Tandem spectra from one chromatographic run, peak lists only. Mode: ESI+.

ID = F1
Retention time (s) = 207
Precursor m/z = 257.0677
81.032	84;
85.029	112;
97.029	164;
98.975	432;
110.975	367;
116.987	189;
128.986	483;
134.998	162;
140.985	87;
143.001	101;
146.997	300;
147.981	163;
161.013	204;
165.007	158;
165.993	240;
170.998	118;
177.008	127;
184.004	366;
189.008	110;
201.009	256;
202.016	303;
207.033	140;
219.018	697;
225.044	367;
237.029	999;
238.034	83;
243.054	538;
255.037	150
END

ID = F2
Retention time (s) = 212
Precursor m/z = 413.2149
133.048	31;
147.043	85;
163.042	99;
193.162	34;
237.028	47;
411.127	38;
411.158	50;
411.203	125;
413.216	999
END

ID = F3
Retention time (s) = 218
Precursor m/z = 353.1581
353.156	999
END

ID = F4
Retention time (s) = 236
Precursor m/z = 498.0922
121.031	50;
145.049	64;
289.054	50;
301.032	51;
302.039	151;
317.065	867;
318.069	279;
319.067	86;
330.018	79;
339.046	706;
340.050	72;
373.021	133;
376.014	53;
391.034	733;
392.035	86;
393.039	66;
394.022	216;
395.025	83;
405.140	61;
409.043	999;
410.049	195;
411.046	70;
412.028	52;
453.213	142;
454.218	54;
495.181	63;
495.283	70
END

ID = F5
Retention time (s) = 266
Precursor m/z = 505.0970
287.055	999;
288.058	179;
505.097	108
END

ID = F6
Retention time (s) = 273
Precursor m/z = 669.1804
147.047	63;
163.039	46;
207.065	148;
286.049	66;
301.070	999;
302.075	174;
622.028	241
END

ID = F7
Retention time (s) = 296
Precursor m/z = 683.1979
221.082	139;
286.049	68;
301.070	999;
302.074	166
END

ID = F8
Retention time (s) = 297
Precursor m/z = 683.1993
163.042	43;
221.080	132;
286.049	60;
301.071	999;
302.075	154
END

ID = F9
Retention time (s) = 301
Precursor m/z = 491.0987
135.044	217;
145.030	147;
161.063	47;
163.038	999;
164.043	98;
200.986	51;
218.996	76;
237.008	304;
238.009	49;
255.018	398;
285.183	73;
331.189	63;
371.044	86;
389.053	102;
390.059	59;
407.049	45
END

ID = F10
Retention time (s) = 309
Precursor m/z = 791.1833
163.042	74;
316.057	282;
317.065	185;
467.095	182;
468.101	111;
629.129	999;
630.130	396;
631.142	74
END

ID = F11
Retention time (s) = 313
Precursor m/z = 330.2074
105.034	33;
149.059	97;
163.044	30;
167.069	45;
189.083	26;
191.107	19;
203.098	21;
204.101	55;
207.091	21;
208.097	42;
215.105	48;
216.103	249;
217.109	135;
229.106	22;
230.115	47;
231.125	28;
244.133	43;
257.137	19;
268.072	93;
269.072	20;
270.053	25;
271.124	23;
296.069	47;
297.181	21;
298.049	20;
314.077	32;
316.065	18;
330.206	999
END

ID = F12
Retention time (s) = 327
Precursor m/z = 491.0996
254.056	110;
282.054	168;
300.063	148;
315.086	999;
316.089	170;
328.039	65;
371.045	44;
389.055	202;
407.066	413;
408.070	68
END

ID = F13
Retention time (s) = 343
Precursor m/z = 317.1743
105.033	140;
149.059	440;
157.063	51;
159.120	40;
168.008	61;
191.109	54;
205.125	44;
217.120	84;
254.057	387;
272.068	118;
273.187	90;
282.053	258;
283.055	53;
299.056	47;
300.063	679;
301.070	66;
315.088	999
END

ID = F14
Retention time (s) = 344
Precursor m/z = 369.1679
234.119	14;
367.150	18;
369.167	999
END

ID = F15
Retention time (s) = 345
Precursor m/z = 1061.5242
369.168	999;
370.171	218;
387.178	135;
715.346	70
END

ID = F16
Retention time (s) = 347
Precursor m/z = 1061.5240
369.168	999;
370.171	202;
387.178	119;
715.344	64
END

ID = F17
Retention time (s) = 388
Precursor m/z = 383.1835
339.195	28;
383.184	999
END

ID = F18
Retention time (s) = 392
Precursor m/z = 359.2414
163.040	66;
163.079	56;
185.136	52;
205.085	58;
215.102	64;
231.099	147;
233.120	61;
245.117	249;
273.184	54;
301.175	82;
315.193	74;
359.240	999
END

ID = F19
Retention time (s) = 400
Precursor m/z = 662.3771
215.107	50;
243.138	57;
267.174	135;
285.185	949;
286.189	185;
289.143	48;
303.196	185;
331.191	999;
332.194	230
END

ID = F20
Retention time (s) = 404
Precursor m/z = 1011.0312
353.173	999;
354.176	178;
371.183	176;
492.252	47;
515.255	42;
683.355	92
END

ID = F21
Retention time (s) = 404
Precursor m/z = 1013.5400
353.173	999;
354.176	218;
371.183	165;
683.355	80
END

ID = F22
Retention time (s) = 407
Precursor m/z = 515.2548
191.108	142;
215.106	487;
225.128	147;
243.137	161;
252.088	104;
261.221	157;
267.174	654;
268.176	109;
278.125	286;
279.131	104;
285.185	999;
286.186	302;
287.129	584;
301.146	89;
313.163	396;
313.664	113;
322.169	674;
322.671	236;
323.173	130;
359.153	340;
361.171	149;
377.162	500;
378.165	244;
379.176	261;
446.246	350;
446.746	310;
447.249	164;
469.244	107
END

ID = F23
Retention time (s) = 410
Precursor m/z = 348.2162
163.075	95;
173.059	239;
181.086	288;
189.054	116;
191.106	228;
197.097	163;
205.124	148;
215.106	999;
216.110	126;
217.122	170;
225.127	295;
229.121	167;
230.124	104;
231.099	87;
242.128	81;
243.138	359;
244.141	85;
245.151	88;
259.133	139;
261.108	105;
267.173	478;
268.176	161;
271.171	104;
285.185	959;
286.189	82;
301.179	80;
303.198	86;
331.192	121
END

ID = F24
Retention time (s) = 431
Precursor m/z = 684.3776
287.201	129;
309.183	86;
355.188	999;
356.192	162;
373.199	47
END

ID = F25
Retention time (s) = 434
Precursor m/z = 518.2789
191.107	999;
192.111	128;
205.122	838;
206.127	103;
217.123	443;
228.090	128;
232.094	126;
245.155	128;
267.132	416;
274.141	247;
276.137	469;
280.141	200;
283.144	121;
287.200	795;
288.205	182;
289.145	246;
315.180	665;
315.679	262;
324.185	470;
324.687	288;
338.183	276;
338.682	149;
361.169	169;
379.178	415;
380.183	103;
407.177	101;
449.269	277;
449.768	176
END

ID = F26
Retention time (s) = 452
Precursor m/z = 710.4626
205.123	69;
219.138	76;
301.217	999;
302.220	212;
347.222	54;
369.204	539
END

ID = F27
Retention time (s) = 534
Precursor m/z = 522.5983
520.583	134;
522.598	999
END

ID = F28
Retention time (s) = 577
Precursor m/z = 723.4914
109.102	53;
123.114	51;
148.997	999;
155.010	47;
167.006	66;
183.041	99;
239.234	81;
261.223	58;
263.238	85;
337.276	82;
467.252	102;
549.485	71;
551.502	218;
552.510	119;
573.497	101;
575.505	265;
576.513	125;
577.508	107;
578.523	58;
595.472	285;
596.477	72;
597.486	437;
598.492	207;
599.501	602;
600.508	201;
601.519	231;
721.476	246;
723.491	714
END

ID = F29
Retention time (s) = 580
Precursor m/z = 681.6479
100.112	63;
337.110	62;
364.357	140;
365.138	96;
365.358	55;
381.387	999;
382.388	267;
383.391	67;
645.630	899;
646.635	466;
647.638	90;
663.639	86;
664.638	48;
681.647	47
END

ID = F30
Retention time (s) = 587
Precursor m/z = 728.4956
81.068	56;
121.097	59;
123.110	50;
148.996	378;
183.040	101;
261.222	71;
263.238	125;
265.246	52;
317.246	64;
337.105	403;
337.270	112;
338.110	126;
338.275	66;
341.308	58;
447.293	48;
469.266	56;
577.514	143;
578.523	46;
599.502	793;
600.506	430;
601.520	907;
602.519	264;
603.532	296;
604.535	121;
606.572	46;
725.507	353;
726.508	140;
728.497	999
END

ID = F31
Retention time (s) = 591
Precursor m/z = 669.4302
261.227	59;
337.104	119;
573.484	131;
575.501	316;
576.500	75;
646.425	54;
647.940	48;
667.404	152;
669.430	999
END

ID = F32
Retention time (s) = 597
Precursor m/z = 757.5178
137.135	33;
184.073	679;
185.083	60;
186.122	49;
201.053	32;
203.021	36;
227.036	36;
335.155	38;
337.170	88;
339.165	37;
573.487	126;
575.507	176;
576.505	41;
629.552	77;
631.562	40;
737.509	41;
755.446	74;
757.517	999
END

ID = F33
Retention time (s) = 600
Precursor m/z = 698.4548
95.086	80;
109.103	54;
123.119	75;
148.995	48;
155.011	43;
161.132	40;
183.043	119;
239.237	116;
263.236	51;
313.274	152;
337.276	58;
573.489	497;
574.491	213;
575.504	999;
576.507	343;
577.515	158;
597.484	79;
698.453	355
END

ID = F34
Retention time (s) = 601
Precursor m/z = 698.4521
95.086	46;
109.101	65;
123.116	43;
148.996	70;
155.011	42;
183.041	109;
239.236	104;
261.223	50;
263.236	76;
313.274	148;
337.270	42;
573.485	445;
574.492	198;
575.503	999;
576.509	315;
577.517	151;
597.486	88;
598.490	53;
599.498	60;
698.451	295
END

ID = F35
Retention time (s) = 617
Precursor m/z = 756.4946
148.996	43;
183.041	25;
184.073	297;
203.022	36;
335.159	29;
337.106	32;
337.166	80;
339.158	45;
475.288	32;
573.484	87;
575.508	116;
576.513	47;
591.371	33;
627.531	105;
628.539	44;
629.540	42;
631.567	62;
733.499	31;
733.983	27;
753.536	28;
756.491	999
END

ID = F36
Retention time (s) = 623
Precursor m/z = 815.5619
184.073	670;
185.076	43;
337.101	43;
447.290	36;
563.375	34;
576.509	28;
629.558	29;
679.457	45;
680.462	28;
687.630	35;
812.612	101;
813.620	59;
815.558	999
END

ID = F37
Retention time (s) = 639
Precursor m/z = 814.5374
87.044	37;
184.072	197;
417.243	24;
533.328	49;
591.377	32;
649.415	35;
650.414	20;
686.608	20;
687.621	24;
707.445	36;
766.511	19;
791.525	30;
792.029	26;
812.621	39;
814.532	999
END

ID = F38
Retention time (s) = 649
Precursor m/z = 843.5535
87.046	54;
99.081	20;
200.123	42;
229.142	32;
417.247	44;
476.290	28;
533.334	51;
575.507	22;
591.365	35;
649.410	45;
707.452	34;
765.499	22;
823.544	23;
841.073	26;
841.597	19;
843.555	999
END

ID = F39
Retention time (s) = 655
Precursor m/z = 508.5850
507.332	97;
508.331	28;
508.581	999
END

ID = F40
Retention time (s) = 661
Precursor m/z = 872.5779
200.124	32;
258.168	32;
417.239	42;
475.293	70;
591.365	60;
649.407	34;
707.458	35;
823.526	34;
870.103	35;
872.575	999
END

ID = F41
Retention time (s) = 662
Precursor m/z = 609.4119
310.299	96;
609.413	999
END

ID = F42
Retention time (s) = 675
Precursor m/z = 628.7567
380.248	73;
409.270	54;
447.295	80;
613.065	55;
625.303	86;
625.380	52;
628.758	999
END

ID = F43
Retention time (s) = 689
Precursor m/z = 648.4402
175.134	26;
337.103	129;
380.249	33;
409.264	30;
438.786	28;
447.292	37;
467.817	31;
632.088	49;
648.440	999
END

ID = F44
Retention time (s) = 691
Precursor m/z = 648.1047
87.044	24;
186.122	39;
337.105	161;
338.103	23;
409.273	25;
417.246	30;
423.261	23;
443.283	21;
447.294	33;
467.310	37;
505.335	24;
632.082	36;
648.103	999
END

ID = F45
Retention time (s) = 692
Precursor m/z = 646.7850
337.104	999;
389.252	531;
409.266	278;
417.248	269;
438.291	351;
467.311	262;
539.344	259;
591.371	310;
632.090	278;
632.427	348;
632.758	322
END

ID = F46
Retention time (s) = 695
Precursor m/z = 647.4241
174.073	75;
337.104	227;
380.253	61;
389.247	98;
438.293	88;
447.309	65;
632.422	73;
647.423	999
END

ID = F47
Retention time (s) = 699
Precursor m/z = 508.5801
254.285	36;
508.581	999
END

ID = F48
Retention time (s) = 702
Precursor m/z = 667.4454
452.281	43;
475.291	50;
533.311	38;
592.384	40;
651.441	41;
667.446	999
END

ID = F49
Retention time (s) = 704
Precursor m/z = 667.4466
337.104	28;
394.248	33;
423.260	48;
447.297	25;
452.290	34;
525.348	26;
533.332	34;
651.426	41;
651.767	45;
652.105	31;
652.449	33;
665.535	45;
667.448	999
END

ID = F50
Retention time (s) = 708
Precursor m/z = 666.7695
447.293	47;
496.325	56;
552.343	56;
563.378	59;
621.410	46;
651.431	113;
652.101	50;
652.440	48;
664.461	58;
666.771	999
END

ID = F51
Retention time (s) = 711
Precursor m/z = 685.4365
685.436	999
END

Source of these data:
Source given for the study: food metagenome
Mass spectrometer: maXis
Preparation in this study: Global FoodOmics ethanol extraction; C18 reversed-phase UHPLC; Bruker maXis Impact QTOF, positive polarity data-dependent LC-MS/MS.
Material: rosemary
Method: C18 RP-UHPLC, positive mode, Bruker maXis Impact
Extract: ethanol
Food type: Rosemary
Setting: food
Project: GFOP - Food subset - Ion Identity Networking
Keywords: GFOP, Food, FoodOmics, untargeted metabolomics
